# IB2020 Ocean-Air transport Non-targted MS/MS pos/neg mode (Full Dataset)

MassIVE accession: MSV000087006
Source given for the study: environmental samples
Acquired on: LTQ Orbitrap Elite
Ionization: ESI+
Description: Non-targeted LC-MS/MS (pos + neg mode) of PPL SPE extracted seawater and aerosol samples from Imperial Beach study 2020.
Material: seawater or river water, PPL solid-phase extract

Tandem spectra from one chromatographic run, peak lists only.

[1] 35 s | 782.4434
80.9475/24
82.9445/7
196.8648/25
198.8618/28
200.8587/7
254.8233/60
256.8203/100
258.8173/38
312.7819/14
314.7788/32
316.7757/19
370.7406/9
372.7373/30
374.7338/24
430.6960/12
432.6923/15
490.6521/4

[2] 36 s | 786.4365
80.9474/28
82.9444/15
140.9026/4
196.8644/15
198.8615/38
200.8583/21
254.8229/26
256.8199/98
258.8169/100
260.8137/28
314.7783/23
316.7751/40
318.7719/20
372.7367/15
374.7329/36
376.7288/30
378.7234/7
432.6920/10
434.6882/15
436.6835/6

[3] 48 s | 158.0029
97.0072/17
106.9915/26
125.0021/100
148.0180/5
158.0026/10

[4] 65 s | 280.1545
159.0660/1
206.0823/1
216.0663/1
234.0749/1
234.1142/1
236.0920/1
236.1295/1
252.0868/1
262.0351/1
262.0685/3
262.1053/4
262.1472/1
263.1045/1
280.1555/100

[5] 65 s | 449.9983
59.0607/20
220.0418/4
221.0502/55
264.0326/6
265.0398/100
432.1391/5
449.9980/22

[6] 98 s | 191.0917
69.8935/19
70.8830/25
116.9667/34
117.0702/42
124.0125/18
131.0860/40
135.0810/45
145.0649/79
145.1007/80
147.0436/18
147.0807/21
149.0604/50
149.0965/52
163.0396/46
163.0759/96
163.0869/36
163.1120/75
167.9765/100
173.0591/70
173.0968/35
174.0923/18
185.0181/19

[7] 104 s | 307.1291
185.1370/1
243.1136/1
245.1279/2
247.1086/1
261.0904/1
261.1239/3
262.1056/1
263.1012/1
263.1391/2
271.0726/1
271.1088/1
279.0989/1
279.1345/1
289.0828/3
289.1187/15
289.1537/1
290.0646/1
290.0979/1
307.1296/100

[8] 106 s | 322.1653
220.0960/6
234.1124/8
243.1385/7
259.1084/7
260.0909/10
261.1235/13
262.1074/8
263.1029/14
277.0830/9
277.1183/34
278.1000/16
279.1339/17
281.1137/5
287.1021/14
287.1389/7
288.0861/7
291.1342/5
295.1310/6
305.0779/13
305.1131/100
305.1492/33
306.0971/20

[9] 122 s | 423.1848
261.1302/12
315.1300/1
333.1460/1
341.1083/1
343.1319/1
345.1075/1
349.1401/1
359.1229/3
359.1592/1
361.0909/1
361.1371/1
363.1193/1
377.0917/1
377.1343/2
379.1477/1
387.1163/2
388.1044/1
405.0873/1
405.1280/6
405.1682/2
406.1149/1
423.1816/100

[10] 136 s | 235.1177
111.0533/20
146.0600/9
147.0805/5
151.0386/54
161.0965/8
173.1086/5
175.0755/7
179.0701/6
189.0887/14
189.1030/6
190.0868/9
191.1181/9
193.0501/7
193.0971/11
207.0782/12
207.1135/14
217.0126/13
217.0609/9
217.0973/100
217.1341/14
218.0819/6
218.1187/8

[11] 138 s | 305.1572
97.0044/14
111.0201/14
144.0772/9
195.0779/17
209.0927/10
233.1277/6
245.0958/8
259.0698/6
259.1099/23
259.1437/100
260.0908/8
261.0866/21
261.1232/13
261.1586/6
263.1036/15
277.1184/12
287.0638/17
287.1006/49
287.1366/29
288.0854/8
288.1207/6

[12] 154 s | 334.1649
149.0587/1
186.1113/1
236.1760/3
246.0755/1
254.1845/1
260.0916/1
270.1130/1
274.1080/1
275.1371/1
288.0888/1
288.1194/2
289.1165/1
306.0993/1
306.1344/1
316.0821/2
316.1273/17
316.1566/2
316.1894/1
317.1110/2
317.1478/1
334.1633/100

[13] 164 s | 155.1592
91.0538/16
92.0600/27
121.0976/72
155.1586/100

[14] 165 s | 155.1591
91.0537/17
92.0600/29
121.0975/76
155.1586/100

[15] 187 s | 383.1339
229.1209/8
231.0997/8
257.1167/8
273.1108/11
291.1257/9
292.1165/8
301.1030/14
305.1031/12
309.1077/8
319.1201/27
320.1118/15
323.1265/15
329.1024/11
337.1427/31
338.1225/12
347.1184/33
347.1594/8
348.1068/14
365.1358/59
365.1795/19
366.1136/13
383.1290/100

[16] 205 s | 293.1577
105.0331/4
171.1204/90
172.1237/6
275.1466/5
293.1566/100

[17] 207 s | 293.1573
105.0331/3
171.1203/83
172.1237/5
275.1462/5
293.1566/100

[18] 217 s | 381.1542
257.1162/9
271.1325/7
275.1270/8
288.1786/11
289.1073/13
299.1270/10
299.2331/7
301.0804/9
303.1250/8
317.0974/11
317.1409/14
318.1337/7
319.1620/7
321.1403/10
335.1142/15
335.1612/16
336.1430/8
337.1250/7
345.1347/20
363.1112/13
363.1508/43
381.1555/100

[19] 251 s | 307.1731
185.1361/100
186.1395/8
307.1727/72

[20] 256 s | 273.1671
70.0648/1
113.0708/1
196.1691/2
199.1118/1
213.0893/1
213.1259/1
227.1057/1
227.1422/1
239.1754/1
245.0944/1
245.1300/1
255.1028/1
255.1400/1
255.2180/1
256.2017/1
273.1668/100

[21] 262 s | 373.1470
245.9538/2
253.1226/2
267.1369/3
271.1311/2
281.1173/2
281.1544/2
285.1098/2
299.1295/2
299.1642/2
309.1125/2
309.1489/3
313.1111/2
313.1452/3
315.1414/3
327.1245/4
327.1595/6
329.1392/2
337.1470/2
345.1715/2
355.1185/5
355.1563/4
373.1446/100

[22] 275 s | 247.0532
159.0805/1
159.1161/1
173.0963/1
187.0745/1
187.1110/2
201.0894/1
201.1266/2
202.1222/1
205.0853/1
205.1212/1
219.0973/1
219.1157/1
219.1378/1
227.0493/1
229.0855/1
229.1002/1
229.1191/2
229.1925/1
232.1239/1
241.0646/1
245.0594/1
247.0528/100

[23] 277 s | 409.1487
127.0383/9
175.0070/7
243.0683/5
261.1298/100
327.1201/4
343.0475/6
345.1322/4
345.1693/4
363.1422/5
391.1311/8

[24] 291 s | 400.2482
214.1586/2
215.1661/11
216.1696/2
270.2208/1
400.2469/100

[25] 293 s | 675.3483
176.1063/27
177.1101/3
206.1166/3
234.1115/3
601.3458/23
602.3487/11
603.3499/2
675.3456/100

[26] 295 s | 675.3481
176.1065/22
177.1124/1
206.1165/2
234.1126/2
601.3461/23
602.3525/3
675.3460/100

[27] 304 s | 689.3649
190.1220/24
191.1265/3
220.1323/9
221.1369/1
248.1273/20
249.1303/2
307.1637/2
615.3611/19
616.3634/7
689.3619/100

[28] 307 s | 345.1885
125.0924/2
189.1117/2
229.1203/1
243.1006/1
245.1377/2
253.1220/1
257.1139/1
271.1322/1
273.1667/15
281.1187/1
281.1527/2
281.1932/2
285.1112/1
285.1488/2
299.1286/2
299.1646/3
309.1494/1
317.1355/1
327.1256/2
327.1609/4
327.1984/1
345.1898/100

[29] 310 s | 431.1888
149.0961/29
161.0963/31
267.1391/34
307.1328/37
321.1480/33
321.1846/31
325.1431/39
339.1595/40
343.1550/38
349.1792/30
353.1386/34
357.1698/29
367.1540/70
367.1904/46
369.1666/51
371.1834/31
385.1606/79
385.2094/53
387.1798/40
395.1854/33
413.1537/100
413.2039/84

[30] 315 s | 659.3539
176.1066/22
177.1114/3
206.1172/3
234.1121/4
585.3520/21
586.3554/8
659.3521/100

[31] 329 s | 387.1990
239.1445/1
267.1386/1
281.1543/1
295.1333/1
295.1692/1
297.1486/1
313.1811/1
323.1640/2
323.2000/1
325.1797/1
327.1230/1
327.1600/1
341.1394/1
341.1759/2
343.1530/1
343.1915/1
351.1592/1
351.1968/1
369.1331/2
369.1710/3
369.2119/1
387.1974/100

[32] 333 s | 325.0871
79.0208/5
99.0072/4
125.0593/5
205.0622/10
247.0725/100
325.0914/14

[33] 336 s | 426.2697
98.9866/3
215.1272/21
234.1137/9
388.2032/6
390.1999/6
401.1630/4
426.2645/100

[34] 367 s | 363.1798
149.0954/4
163.1115/4
217.1204/5
243.1369/3
257.1533/6
259.1311/3
271.1319/3
271.1689/7
281.1528/6
285.1474/5
299.1273/4
299.1628/12
301.1779/5
303.1580/7
309.1483/4
317.1390/4
317.1732/15
319.1513/3
327.1573/10
345.1310/4
345.1676/23
363.1764/100

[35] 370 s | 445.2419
84.0804/1
127.0385/1
145.0492/1
145.1327/1
208.2047/1
292.2627/1
381.2035/1
383.1822/1
399.2162/1
401.1925/1
427.1698/1
445.2393/100

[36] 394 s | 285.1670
129.0517/11
157.1006/1
171.1166/1
183.1165/1
197.1317/1
211.1113/1
211.1478/1
225.0907/1
225.1267/2
225.1627/1
229.1215/1
239.1059/1
239.1420/2
239.1779/1
243.1360/1
243.1732/1
257.1164/1
257.1520/2
267.0999/1
267.1374/2
267.1740/1
285.1664/100

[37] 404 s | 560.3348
65.9024/18
65.9495/19
141.8482/27
156.1009/45
162.0208/18
290.2539/21
319.1917/20
375.3946/19
390.8717/30
456.2051/20
468.2860/20
482.2127/21
486.2982/94
524.3142/24
542.2021/28
542.3103/100

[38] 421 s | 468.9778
169.0128/5
174.0672/12
175.0750/5
186.0156/2
193.1586/1
300.9713/1
324.0619/1
326.9508/1
342.0730/1
468.9770/100

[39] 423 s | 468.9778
169.0126/5
174.0670/11
175.0746/5
186.0151/2
300.9708/1
324.0613/1
326.9500/1
342.0723/1
468.9761/100

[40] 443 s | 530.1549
214.1586/100
341.0025/69
530.1533/43

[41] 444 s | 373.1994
161.0960/1
177.0887/2
189.0913/1
219.1008/1
267.1382/1
274.1540/1
299.1637/1
309.1483/1
309.1854/3
311.1978/3
313.1434/2
313.1808/2
327.1589/2
327.1952/4
329.1739/1
329.2077/20
337.1413/1
337.1777/1
355.1527/2
355.1893/6
355.2261/2
373.1981/100

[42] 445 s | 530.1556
214.1582/100
225.1355/4
341.0021/73
530.1522/45

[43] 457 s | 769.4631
691.4290/11
692.4293/4
709.4394/46
710.4429/21
751.4493/4
752.4432/2
769.4606/100

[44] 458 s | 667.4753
209.0778/1
463.3741/3
464.3775/1
553.4048/1
649.4625/4
650.4662/2
667.4733/100

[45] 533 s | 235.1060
111.0533/19
151.0387/50
152.0419/3
235.1057/100

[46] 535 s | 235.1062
111.0533/17
151.0387/45
235.1057/100

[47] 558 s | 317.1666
153.1018/3
154.1080/34
155.1116/3
156.1141/3
170.0851/13
171.0886/5
172.0807/53
186.1644/3
317.1675/100

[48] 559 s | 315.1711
153.1020/3
154.1082/34
170.0853/64
186.1645/3
315.1703/100

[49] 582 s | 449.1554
383.0950/8
403.1227/25
408.1259/14
421.1330/79
426.1382/100
444.1488/64
449.1507/10

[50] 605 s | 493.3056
254.1149/8
338.9902/5
457.2519/17
457.3227/100
457.3713/8
493.2996/43

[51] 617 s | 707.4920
68.0424/2
79.8698/2
87.8874/2
95.0485/2
144.0921/2
184.0725/13
185.0776/3
202.2429/2
299.2254/2
330.0223/2
340.3204/3
349.8942/2
404.3340/2
422.9023/2
473.1902/2
499.0224/2
566.5475/19
695.2658/2
707.4898/100

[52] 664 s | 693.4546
61.0693/3
77.1049/3
77.9443/3
84.9442/3
123.9104/3
147.1037/3
158.8444/3
173.9296/3
183.8378/3
211.0937/22
227.1278/9
249.1079/3
277.7021/3
437.2151/23
483.3637/9
505.3478/47
602.6603/3
635.4694/4
658.5501/3
693.4626/100

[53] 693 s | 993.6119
53.9208/4
96.0177/4
147.8935/5
151.0905/4
201.1113/4
214.1896/4
215.9398/4
275.2426/4
299.3295/4
308.1712/5
313.2368/5
344.8830/4
461.7722/4
463.3560/4
481.2721/15
535.3210/16
681.3704/12
735.4070/6
804.7957/4
838.1232/4
852.9333/4
993.6085/100

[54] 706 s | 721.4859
285.2424/5
309.2428/5
347.2919/8
397.2736/100
467.2598/31
469.2761/48
493.2764/33
495.2893/13
721.4828/88

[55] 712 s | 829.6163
68.0790/6
154.9110/5
195.0986/6
198.9730/7
321.2387/24
337.2712/8
443.2119/5
531.3633/100
657.5047/25
829.6123/69

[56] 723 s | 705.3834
90.9641/2
120.9802/2
169.0464/4
299.0533/2
309.7414/2
355.0468/2
384.4171/2
401.8698/2
449.2806/2
463.3026/2
474.1924/2
497.7241/2
523.0015/2
530.6277/2
585.4291/4
661.4623/2
676.3774/2
705.3818/100

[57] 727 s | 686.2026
91.0567/47
149.0449/11
167.0546/39
221.0833/12
223.0633/36
225.0424/44
226.0437/11
239.0940/47
240.0934/16
241.0916/17
285.0078/20
299.0604/61
301.0585/17
303.0206/12
355.0685/75
356.0703/18
357.0667/27
359.0269/95
360.0274/55
361.0252/100
373.0792/12
431.0862/15

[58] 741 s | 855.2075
162.8703/5
173.9002/5
213.0823/6
229.0295/5
238.0827/5
249.0014/5
291.0261/5
297.1806/20
306.8953/5
333.2444/7
355.2231/15
371.2185/32
373.2332/11
400.0287/6
460.6765/5
499.2587/6
500.3400/5
503.9808/6
512.9695/5
629.4144/50
683.3633/5
855.2059/100

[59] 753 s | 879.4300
270.9851/19
321.1789/21
329.0274/12
603.2188/100
604.2197/5
879.4261/34

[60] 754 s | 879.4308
270.9851/14
321.1795/21
329.0282/7
577.2044/5
603.2192/100
604.2211/4
879.4274/44

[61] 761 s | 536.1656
91.0571/6
149.0441/11
167.0549/31
223.0626/7
239.0945/9
281.0501/10
299.0610/100
344.9760/15
359.0275/14
415.0352/17

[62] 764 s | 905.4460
270.9858/25
288.9948/4
321.1776/9
329.0260/15
347.1941/15
603.2186/100
629.2340/42
905.4407/48

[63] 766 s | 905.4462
74.0153/5
81.0239/4
107.1039/4
155.1241/5
177.1431/5
212.0087/7
217.0830/4
270.9857/29
321.1797/13
329.0265/17
337.3645/5
347.1955/17
434.2125/5
501.2790/7
603.2189/100
605.6428/5
629.2354/51
693.1539/5
705.0594/5
722.9847/5
885.8279/4
905.4390/56
